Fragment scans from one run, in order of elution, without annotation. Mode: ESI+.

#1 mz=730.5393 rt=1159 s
strong (>30%): 476.152 680.608
medium (5-30%): 236.891 494.154
weak (<5%): 310.893 448.024 450.326 474.179 478.305 492.004 495.917 502.205 522.320 547.208

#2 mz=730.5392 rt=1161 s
strong (>30%): 236.903 476.103 680.461 681.028
medium (5-30%): 474.210 494.103
weak (<5%): 280.878 448.292 450.207 458.874 468.164 478.158 492.211 496.027 502.304 520.242 547.007 666.465 709.184

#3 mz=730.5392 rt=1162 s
strong (>30%): 680.591
medium (5-30%): 236.934 476.126 494.179
weak (<5%): 474.145 478.237 496.215 522.211 547.415 679.759 681.229

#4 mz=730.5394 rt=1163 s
strong (>30%): 680.626
medium (5-30%): 236.971 476.129 494.058
weak (<5%): 310.885 354.888 473.975 478.250 495.946 547.257 679.883

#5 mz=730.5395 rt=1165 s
strong (>30%): 680.615
medium (5-30%): 236.936 476.138 494.070
weak (<5%): 310.957 496.226 547.170

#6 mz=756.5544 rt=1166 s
strong (>30%): 476.195 494.149 502.211 520.144
medium (5-30%): 379.352 474.192 491.656 504.067 504.576 522.207 543.890 573.379 614.177 615.218 629.443 645.065 695.281 697.029
weak (<5%): 345.256 421.468 450.145 464.134 521.576 528.347 612.442 629.968 711.460 733.722

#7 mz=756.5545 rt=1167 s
strong (>30%): 476.178 494.156 502.279 504.292 520.085 573.214
medium (5-30%): 283.355 415.178 450.092 474.145 475.550 480.582 492.236 501.693 522.245 528.377 565.415 598.694 615.196 696.182 697.157 720.860 737.227
weak (<5%): 392.337 477.901 500.258 506.181 614.186

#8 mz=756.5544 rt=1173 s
strong (>30%): 476.072 494.101 502.156 504.170 520.092
medium (5-30%): 344.879 450.118 467.908 474.136 492.126 496.386 522.122 573.152 614.303 615.129 616.372 627.554 629.063 697.134 734.645 744.798
weak (<5%): 281.346 421.926 437.387 504.775 522.744 596.548 736.509

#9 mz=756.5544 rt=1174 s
strong (>30%): 476.251 494.192 502.094 520.060
medium (5-30%): 443.048 450.463 465.846 474.221 492.038 500.227 504.058 522.195 528.239 546.312 573.148 585.242 596.926 613.879 615.451 669.182 697.161 697.702 710.101 737.337
weak (<5%): 339.338 626.825 629.364 713.510

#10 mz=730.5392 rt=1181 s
strong (>30%): 680.684
medium (5-30%): 236.927 476.159 680.067
weak (<5%): 310.870

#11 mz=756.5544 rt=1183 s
strong (>30%): 476.247 492.120 494.171 502.149 504.181 520.278 696.920
medium (5-30%): 287.260 450.214 468.036 473.876 474.435 475.572 488.481 522.059 527.771 528.354 546.058 549.212 573.214 614.247 615.318 616.567 706.335 713.354
weak (<5%): 473.194 573.796 737.368

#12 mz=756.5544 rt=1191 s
strong (>30%): 474.004 476.198 478.179 492.124 494.063 496.238 500.096 502.219 504.212 520.126 545.817 615.188 697.024
medium (5-30%): 448.208 450.021 470.043 477.301 483.298 518.217 522.091 528.140 549.364 571.120 572.686 573.433 614.217 696.311 720.482

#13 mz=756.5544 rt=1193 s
strong (>30%): 474.226 476.264 494.138 502.172 615.369
medium (5-30%): 311.135 449.704 467.870 478.096 489.568 492.167 496.372 500.138 504.203 517.827 518.338 520.102 522.334 573.188 613.629 628.588 669.283 682.154 738.019
weak (<5%): 433.257 614.489 695.362 713.310

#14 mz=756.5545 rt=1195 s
strong (>30%): 474.162 476.071 502.252 504.194 518.091 520.075 615.256
medium (5-30%): 418.041 476.579 478.127 492.199 493.668 494.297 495.945 496.508 500.059 503.139 522.289 528.286 573.142 597.477 614.583 642.346 695.133 696.033 696.796 697.359 724.232

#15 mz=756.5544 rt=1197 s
strong (>30%): 474.219 476.147 491.984 494.131 500.129 502.277 504.107 520.046 522.200 573.390 614.826 615.326 697.222
medium (5-30%): 320.342 333.289 378.141 417.197 478.232 496.192 517.562 518.100 546.209 613.407 631.278 658.381 696.040 737.319 738.177

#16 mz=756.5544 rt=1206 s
strong (>30%): 473.998 478.130 492.078 504.214 518.132 522.178 615.292
medium (5-30%): 313.260 325.170 379.063 389.133 476.223 494.205 496.047 499.867 500.409 502.053 528.330 572.911 573.437 613.992 669.330 697.039 713.125 737.317
weak (<5%): 415.470 526.074 720.584

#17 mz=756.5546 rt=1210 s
strong (>30%): 474.183 492.079 504.225 522.218 573.152 615.235
medium (5-30%): 337.146 352.734 476.238 478.222 494.239 496.156 500.102 501.945 502.505 518.110 520.202 613.896
weak (<5%): 287.258 378.162 415.020 464.249 474.854 528.362 573.685 614.667 657.347 713.155

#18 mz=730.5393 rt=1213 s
strong (>30%): 680.233 680.736
medium (5-30%): 236.914
weak (<5%): 310.902 474.043 478.176 496.138

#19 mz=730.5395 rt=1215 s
strong (>30%): 680.705
medium (5-30%): 236.946 680.151
weak (<5%): 310.882 474.104 478.181 496.127

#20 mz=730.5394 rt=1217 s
strong (>30%): 680.699
medium (5-30%): 236.951 680.161
weak (<5%): 310.849 474.150 478.269 496.241

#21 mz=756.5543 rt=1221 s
strong (>30%): 474.051 478.197 492.246 496.138 500.304 502.274 504.202 522.205 573.210 615.349
medium (5-30%): 237.264 298.223 429.998 476.314 493.228 493.955 503.652 517.949 520.338 522.770 528.380 614.231 614.739 621.921 689.509 696.259 697.084 733.492

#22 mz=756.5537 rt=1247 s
strong (>30%): 474.249 478.185 492.177 496.177 504.167 522.111 614.929 615.430 696.345 697.227
medium (5-30%): 256.840 287.249 313.158 377.317 500.167 502.118 518.159 572.523 573.026 573.578 586.905 738.311
weak (<5%): 476.285 528.088 551.033 571.916 614.255 694.720

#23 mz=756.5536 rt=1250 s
strong (>30%): 615.157 696.176 697.250
medium (5-30%): 474.236 478.075 492.117 496.108 500.084 504.315 518.303 522.257 572.292 573.494 712.836 726.833 738.379
weak (<5%): 338.092 496.700 500.907 503.722 551.474 562.830

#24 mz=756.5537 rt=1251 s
strong (>30%): 615.053 697.077
medium (5-30%): 474.122 492.292 495.959 500.036 504.225 520.006 522.340 573.305 696.362
weak (<5%): 475.743 480.751 517.966 524.232 571.039 572.008

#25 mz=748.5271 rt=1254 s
strong (>30%): 390.087
medium (5-30%): 292.173 359.072 388.101 730.180

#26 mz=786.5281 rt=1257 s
strong (>30%): 601.299
medium (5-30%): 341.094 688.375 704.410 743.278
weak (<5%): 339.210 343.348 727.129 768.138

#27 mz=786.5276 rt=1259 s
strong (>30%): 601.386
medium (5-30%): 645.425 682.233 688.235 743.048
weak (<5%): 341.048 345.289 378.197 380.367 517.462 663.212 727.262

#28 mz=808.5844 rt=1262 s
strong (>30%): 504.094 522.171 526.292 544.100 570.195 625.491 667.331
medium (5-30%): 326.903 416.865 475.999 478.076 480.148 497.227 528.238 568.195 594.534 619.406 649.542 790.296
weak (<5%): 383.369 478.796 504.703 520.116 548.450 550.333 569.619 624.942 714.111

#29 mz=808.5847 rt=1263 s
strong (>30%): 504.150 522.201 526.188 544.238
medium (5-30%): 447.969 476.307 478.185 500.207 528.276 550.579 552.055 570.137 572.113 624.962 666.781 667.346
weak (<5%): 391.276 479.206 496.090 502.090 520.698 521.536 552.609 601.471 688.696 743.336 758.607 790.621

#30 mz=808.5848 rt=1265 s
strong (>30%): 504.220 522.099 526.194
medium (5-30%): 403.085 419.104 496.942 520.213 528.366 543.818 552.262 569.674 570.303 598.326 605.493 625.375 666.738 667.280 772.516 785.569 790.535
weak (<5%): 476.203 479.320 494.670 522.713 544.578 551.321 554.202 623.278

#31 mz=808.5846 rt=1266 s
strong (>30%): 504.104 522.209 526.151
medium (5-30%): 390.421 520.115 528.385 543.957 552.179 570.059 624.960 625.622 667.483 749.053 789.962
weak (<5%): 237.238 283.248 305.221 327.067 445.200 452.193 478.177 496.035 500.143 546.031 551.341 623.244 634.539 666.866

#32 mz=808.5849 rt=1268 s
strong (>30%): 504.232 522.164 526.168 570.249
medium (5-30%): 419.084 447.137 476.511 478.129 520.113 544.020 552.270 625.622 667.052 689.663 690.283
weak (<5%): 240.958 261.950 344.189 361.288 370.207 448.184 494.399 496.403 498.210 546.497 554.325 569.030 569.676

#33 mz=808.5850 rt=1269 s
strong (>30%): 504.113 522.134 526.188 544.100 570.309
medium (5-30%): 478.030 494.010 496.312 520.369 549.538 552.213 625.191 667.334 748.115
weak (<5%): 299.040 339.322 522.678 530.861 531.387 622.906 635.014 790.413

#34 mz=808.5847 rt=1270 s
strong (>30%): 504.175 522.278 526.112 552.199 570.257
medium (5-30%): 339.399 478.322 501.887 544.029 546.171 625.299 690.246 748.821 761.483 790.082
weak (<5%): 342.839 476.064 495.868 520.554 551.342 580.259 625.800 667.249 691.231 697.367 721.365 762.172

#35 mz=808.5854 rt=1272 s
strong (>30%): 504.127 522.103 526.142
medium (5-30%): 339.026 448.181 478.242 544.198 570.050 624.972 625.786 667.153
weak (<5%): 391.787 450.150 494.192 525.473 528.446 548.044 551.976 615.769 623.229 634.347 673.305 690.864 720.396 726.562 790.735

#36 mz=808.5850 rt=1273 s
strong (>30%): 504.273 522.145 526.147
medium (5-30%): 477.874 544.021 545.506 552.385 570.173 606.743 623.157 625.077 666.324 667.448 690.321 773.362
weak (<5%): 282.802 432.946 498.780 527.846 551.835 635.245 685.837

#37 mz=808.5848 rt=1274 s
strong (>30%): 504.134 522.152 526.152
medium (5-30%): 478.236 544.088 551.693 552.286 570.099 625.101 689.871
weak (<5%): 445.384 625.706 667.442 703.349 740.189 789.312 790.379

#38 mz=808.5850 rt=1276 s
strong (>30%): 504.354 522.137 526.196
medium (5-30%): 339.199 478.069 496.255 503.840 520.150 544.118 552.061 570.073 625.355 689.116 690.711
weak (<5%): 325.173 369.131 526.745 528.245 548.475 550.619 569.420 605.689 666.367 667.089 690.090 747.385

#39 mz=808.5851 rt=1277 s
strong (>30%): 478.299 504.191 522.096 526.199 544.035
medium (5-30%): 339.290 496.225 543.352 551.771 552.395 570.108 625.062
weak (<5%): 419.334 479.186 494.390 519.973 569.222 633.889 689.759 691.106 749.240 790.263

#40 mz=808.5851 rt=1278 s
strong (>30%): 522.147 526.174
medium (5-30%): 478.076 495.880 503.913 504.437 543.908 552.103 570.019 625.209 666.289 690.267
weak (<5%): 327.228 350.389 356.966 519.169 572.475 623.463 667.107 687.488 691.096 788.287 790.143

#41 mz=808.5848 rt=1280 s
strong (>30%): 504.226 522.179 526.171
medium (5-30%): 339.193 478.301 496.034 544.157 552.203 570.323 625.170 689.609 690.146 691.211 747.967 790.647
weak (<5%): 503.721 520.167 549.905 580.316 667.386 761.302 772.976 791.456

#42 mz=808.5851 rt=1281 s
strong (>30%): 504.172 522.177 525.818 526.412
medium (5-30%): 448.184 477.991 496.049 544.161 552.341 570.124 572.163 609.198 625.255 667.214 690.358 747.482
weak (<5%): 339.068 394.098 493.977 496.670 519.575 522.979 523.681 550.480 576.491 666.315 790.429

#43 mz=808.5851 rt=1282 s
strong (>30%): 504.121 522.042 526.181 544.151 625.324
medium (5-30%): 448.130 464.264 477.920 522.551 552.150 569.892 623.151 667.379 690.887
weak (<5%): 340.757 496.174 521.331 554.194 625.860 773.225 789.650

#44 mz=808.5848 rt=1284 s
strong (>30%): 504.301 522.087 526.191
medium (5-30%): 339.341 476.200 478.174 543.802 552.138 570.030 625.030 667.153 690.110 748.525
weak (<5%): 269.029 496.107 522.708 544.547 727.472 747.233

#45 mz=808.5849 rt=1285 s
strong (>30%): 504.164 522.281 526.158 543.905
medium (5-30%): 339.314 438.830 478.255 496.060 544.450 552.016 570.286 624.986 625.497 667.073 689.994 691.051
weak (<5%): 300.993 378.235 382.217 467.130 490.532 502.894 546.508 552.552 623.344 747.795 790.362

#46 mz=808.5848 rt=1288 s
strong (>30%): 504.225 522.187 526.144
medium (5-30%): 448.026 478.354 496.205 521.631 544.245 552.190 570.458 625.285 634.128 667.280 789.918
weak (<5%): 338.958 430.734 477.737 503.576 543.557 622.453 623.505 644.402 727.790 755.322

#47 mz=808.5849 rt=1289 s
strong (>30%): 496.043 504.194 522.162 526.131
medium (5-30%): 368.990 445.290 478.193 521.440 544.078 552.193 554.224 570.013 622.876 624.936 625.505
weak (<5%): 392.729 491.784 492.787 527.910 542.116 667.097 690.170 695.536 780.470 789.313

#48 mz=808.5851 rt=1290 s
strong (>30%): 504.266 522.060 526.171
medium (5-30%): 386.355 478.105 495.843 496.432 522.632 544.254 552.328 623.096 624.843 625.417 667.120 755.338
weak (<5%): 445.329 520.235 570.206 745.048 789.563 790.128

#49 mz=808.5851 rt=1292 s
strong (>30%): 504.137 522.076 526.128
medium (5-30%): 448.125 478.136 495.946 544.048 552.184 570.211 625.075 666.865 790.548
weak (<5%): 522.693 524.175 544.643 582.168 623.351 667.395

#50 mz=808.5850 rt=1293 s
strong (>30%): 504.233 522.240 526.165
medium (5-30%): 445.142 478.243 496.131 496.798 520.504 535.869 544.151 552.270 570.240 625.273 667.226 690.224 748.844
weak (<5%): 303.118 339.290 450.482 502.099 528.429 623.328 765.328 766.365 774.620

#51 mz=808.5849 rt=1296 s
strong (>30%): 496.242 504.192 522.234 526.230
medium (5-30%): 339.142 478.348 525.468 544.115 552.193 569.915 591.369 623.336 625.250 666.600 667.345 691.280 749.403 790.187
weak (<5%): 291.136 424.975 450.085 498.226 521.601 570.443 622.099 711.809 745.240 789.505

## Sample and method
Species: Homo sapiens
Preparation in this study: Lipid extraction from cultured fibroblasts; lipidomics by LC-MS.
This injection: material: fibroblast cells; treatment: human cytomegalovirus infection
Project: MetaboLights MTBLS652 - GNPS Infection-Induced Peroxisome Biogenesis Is a Metabolic Strategy for Herpesvirus Replication
